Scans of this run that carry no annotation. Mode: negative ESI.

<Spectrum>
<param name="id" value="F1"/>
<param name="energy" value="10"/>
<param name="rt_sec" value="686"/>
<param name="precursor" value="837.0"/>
<mz_array>425.0 456.9 512.8 555.1 572.9 652.9 710.9 716.8 836.9 837.3</mz_array>
<intensity_array>27 27 19 18 23 23 19 18 30 100</intensity_array>
</Spectrum>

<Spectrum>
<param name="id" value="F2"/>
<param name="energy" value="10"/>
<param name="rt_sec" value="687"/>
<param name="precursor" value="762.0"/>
<mz_array>374.0 473.9 537.9 563.5 661.9 681.9 702.4 715.5 721.9 761.9</mz_array>
<intensity_array>59 66 62 79 67 64 99 76 62 100</intensity_array>
</Spectrum>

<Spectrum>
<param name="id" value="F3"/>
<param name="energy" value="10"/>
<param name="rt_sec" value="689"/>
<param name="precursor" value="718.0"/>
<mz_array>282.3 345.9 380.9 469.9 473.9 637.9 657.9 677.8 697.9 717.9</mz_array>
<intensity_array>83 46 41 64 59 44 53 53 53 100</intensity_array>
</Spectrum>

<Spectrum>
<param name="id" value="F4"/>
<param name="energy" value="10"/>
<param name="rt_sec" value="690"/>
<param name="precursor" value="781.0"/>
<mz_array>401.0 444.9 488.9 601.0 620.9 680.9 720.8 740.9 760.9 780.9</mz_array>
<intensity_array>43 38 40 46 44 43 41 43 51 100</intensity_array>
</Spectrum>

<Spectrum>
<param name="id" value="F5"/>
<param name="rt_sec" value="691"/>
<mz_array>338.3 342.9 378.0 394.9 446.9 454.4 495.0 520.0 804.2 851.2</mz_array>
<intensity_array>48 45 77 36 55 57 41 36 100 48</intensity_array>
</Spectrum>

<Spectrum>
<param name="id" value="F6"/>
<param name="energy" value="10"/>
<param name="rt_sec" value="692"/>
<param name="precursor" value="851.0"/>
<mz_array>317.0 319.1 327.2 480.3 481.2 586.9 604.9 730.9 790.9 850.8</mz_array>
<intensity_array>50 74 96 63 70 64 51 100 51 95</intensity_array>
</Spectrum>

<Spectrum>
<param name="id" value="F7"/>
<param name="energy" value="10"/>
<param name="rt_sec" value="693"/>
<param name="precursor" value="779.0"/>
<mz_array>317.0 451.0 514.9 534.9 554.9 658.8 718.9 738.9 758.9 778.9</mz_array>
<intensity_array>28 32 58 36 45 32 32 59 30 100</intensity_array>
</Spectrum>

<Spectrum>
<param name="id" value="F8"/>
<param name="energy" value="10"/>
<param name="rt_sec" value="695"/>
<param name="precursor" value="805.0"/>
<mz_array>389.0 424.9 437.0 492.9 530.9 541.0 560.9 600.9 620.9 804.8</mz_array>
<intensity_array>49 39 38 41 42 51 39 46 41 100</intensity_array>
</Spectrum>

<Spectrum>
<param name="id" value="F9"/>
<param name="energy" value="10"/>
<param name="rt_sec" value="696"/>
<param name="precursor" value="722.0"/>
<mz_array>383.0 436.1 518.0 537.9 581.9 621.9 641.9 682.0 701.9 721.9</mz_array>
<intensity_array>46 41 47 46 44 51 43 63 48 100</intensity_array>
</Spectrum>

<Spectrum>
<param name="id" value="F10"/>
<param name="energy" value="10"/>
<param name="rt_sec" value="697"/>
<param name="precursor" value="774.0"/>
<mz_array>255.2 281.2 384.0 417.1 418.0 480.2 523.9 713.9 714.3 773.8</mz_array>
<intensity_array>91 100 52 53 80 42 36 48 72 42</intensity_array>
</Spectrum>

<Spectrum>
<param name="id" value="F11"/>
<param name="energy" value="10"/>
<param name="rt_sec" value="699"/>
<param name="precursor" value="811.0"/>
<mz_array>351.0 443.0 446.0 526.9 550.8 587.0 625.4 626.8 650.9 750.9</mz_array>
<intensity_array>82 63 53 57 53 65 59 100 59 92</intensity_array>
</Spectrum>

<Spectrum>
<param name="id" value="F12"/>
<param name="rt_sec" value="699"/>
<mz_array>358.9 479.0 554.0 578.0 672.8 722.0 748.0 762.6 775.1 778.9</mz_array>
<intensity_array>37 13 23 21 13 24 94 100 18 23</intensity_array>
</Spectrum>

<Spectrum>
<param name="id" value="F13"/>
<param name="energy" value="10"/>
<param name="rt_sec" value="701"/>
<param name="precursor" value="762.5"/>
<mz_array>255.2 283.2 327.2 440.8 452.2 561.5 563.6 602.8 636.8 762.3</mz_array>
<intensity_array>62 40 78 13 100 21 14 18 13 35</intensity_array>
</Spectrum>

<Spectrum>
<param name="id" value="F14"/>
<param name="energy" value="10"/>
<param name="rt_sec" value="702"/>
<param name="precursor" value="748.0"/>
<mz_array>255.2 256.2 281.2 282.2 391.2 417.2 465.2 466.2 484.2 748.4</mz_array>
<intensity_array>19 13 44 14 33 10 11 7 7 100</intensity_array>
</Spectrum>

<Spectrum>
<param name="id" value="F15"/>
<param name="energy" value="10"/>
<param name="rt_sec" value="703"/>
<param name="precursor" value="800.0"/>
<mz_array>255.2 391.0 457.0 476.2 516.0 535.9 592.0 739.8 740.3 799.9</mz_array>
<intensity_array>38 48 48 100 62 62 86 57 86 52</intensity_array>
</Spectrum>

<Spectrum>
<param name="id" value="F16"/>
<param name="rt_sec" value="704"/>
<mz_array>358.9 418.9 462.8 722.7 747.6 762.8 775.4 779.8 805.9 851.1</mz_array>
<intensity_array>17 94 27 48 100 19 50 31 36 15</intensity_array>
</Spectrum>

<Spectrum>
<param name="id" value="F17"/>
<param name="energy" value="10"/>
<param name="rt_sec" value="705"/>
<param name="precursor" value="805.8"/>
<mz_array>435.0 474.9 503.4 541.9 617.9 659.9 745.4 765.9 785.8 805.8</mz_array>
<intensity_array>31 36 78 42 55 34 55 48 90 100</intensity_array>
</Spectrum>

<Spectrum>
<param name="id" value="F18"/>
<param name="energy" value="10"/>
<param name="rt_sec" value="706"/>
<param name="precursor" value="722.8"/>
<mz_array>397.0 444.9 518.9 538.9 558.9 642.9 663.0 682.9 702.8 722.9</mz_array>
<intensity_array>41 48 43 54 49 42 43 59 88 100</intensity_array>
</Spectrum>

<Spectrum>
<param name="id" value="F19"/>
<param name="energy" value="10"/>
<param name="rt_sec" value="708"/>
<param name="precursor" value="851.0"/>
<mz_array>480.9 500.9 546.9 566.9 569.0 626.9 666.9 732.9 830.9 850.8</mz_array>
<intensity_array>54 57 59 47 46 97 69 48 56 100</intensity_array>
</Spectrum>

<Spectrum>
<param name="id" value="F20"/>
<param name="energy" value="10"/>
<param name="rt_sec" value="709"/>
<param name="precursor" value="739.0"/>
<mz_array>466.9 534.9 554.9 574.9 578.9 618.9 638.8 698.9 718.9 738.9</mz_array>
<intensity_array>38 62 37 36 49 34 46 37 45 100</intensity_array>
</Spectrum>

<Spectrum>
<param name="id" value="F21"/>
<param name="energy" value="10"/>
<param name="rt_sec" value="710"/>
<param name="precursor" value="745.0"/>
<mz_array>393.0 450.8 476.9 518.9 521.0 540.9 684.9 705.0 724.9 744.8</mz_array>
<intensity_array>64 79 62 77 86 94 65 80 100 98</intensity_array>
</Spectrum>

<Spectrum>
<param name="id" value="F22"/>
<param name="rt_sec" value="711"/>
<mz_array>359.2 490.4 662.9 690.8 716.7 738.7 750.9 766.8 776.7 827.7</mz_array>
<intensity_array>6 5 4 23 28 17 79 5 100 6</intensity_array>
</Spectrum>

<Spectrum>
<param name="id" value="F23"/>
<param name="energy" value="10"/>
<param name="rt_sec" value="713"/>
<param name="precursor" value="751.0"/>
<mz_array>227.2 228.1 255.2 256.2 452.2 481.3 486.9 571.0 690.4 691.3</mz_array>
<intensity_array>100 20 89 32 20 23 18 25 18 55</intensity_array>
</Spectrum>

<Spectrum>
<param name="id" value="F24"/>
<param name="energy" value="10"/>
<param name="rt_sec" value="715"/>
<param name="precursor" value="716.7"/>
<mz_array>227.2 253.2 254.2 255.3 255.6 281.2 301.0 512.9 636.8 716.4</mz_array>
<intensity_array>26 88 10 100 28 37 10 15 11 65</intensity_array>
</Spectrum>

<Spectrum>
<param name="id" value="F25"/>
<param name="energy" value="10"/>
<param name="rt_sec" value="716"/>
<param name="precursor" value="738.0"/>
<mz_array>140.0 255.2 259.3 303.2 303.9 355.0 452.2 572.0 698.0 738.3</mz_array>
<intensity_array>3 29 5 100 3 4 20 3 3 8</intensity_array>
</Spectrum>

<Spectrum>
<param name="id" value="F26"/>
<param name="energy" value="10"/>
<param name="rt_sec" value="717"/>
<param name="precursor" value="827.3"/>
<mz_array>255.3 303.2 303.7 304.2 456.9 480.2 481.2 528.2 563.0 767.4</mz_array>
<intensity_array>11 100 11 52 9 19 16 6 13 19</intensity_array>
</Spectrum>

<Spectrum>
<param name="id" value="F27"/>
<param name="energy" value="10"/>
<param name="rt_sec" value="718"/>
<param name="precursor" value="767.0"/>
<mz_array>482.9 579.0 580.8 582.9 602.9 606.9 666.9 686.9 726.8 766.8</mz_array>
<intensity_array>53 48 63 89 65 53 53 80 100 84</intensity_array>
</Spectrum>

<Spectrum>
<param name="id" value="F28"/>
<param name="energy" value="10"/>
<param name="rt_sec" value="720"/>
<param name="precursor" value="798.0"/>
<mz_array>317.0 337.0 377.0 473.3 553.9 593.9 613.9 737.8 777.9 797.9</mz_array>
<intensity_array>33 42 53 37 39 32 46 35 31 100</intensity_array>
</Spectrum>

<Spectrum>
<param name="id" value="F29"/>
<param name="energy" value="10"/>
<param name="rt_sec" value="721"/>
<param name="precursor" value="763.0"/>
<mz_array>399.0 518.9 536.8 538.9 622.9 702.8 716.4 722.9 742.8 762.9</mz_array>
<intensity_array>30 40 32 52 42 30 41 43 36 100</intensity_array>
</Spectrum>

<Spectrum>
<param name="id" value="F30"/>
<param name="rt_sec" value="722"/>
<mz_array>302.8 359.2 690.2 715.4 742.1 751.0 766.0 776.7 788.8 803.1</mz_array>
<intensity_array>11 3 13 81 5 32 7 100 12 16</intensity_array>
</Spectrum>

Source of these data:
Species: Mus musculus
Acquired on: ABI Sciex 5500 QTrap
Genotype: wild type
Method: precursor scan 255, negative mode, C18
Time: embryonic day 18.5
Material: embryonic eye lens
This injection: sample source: Eye lens tissue; chromatography: Reversed phase; Thermo Accucore C18 (100 x 4.6mm, 2um)
Project: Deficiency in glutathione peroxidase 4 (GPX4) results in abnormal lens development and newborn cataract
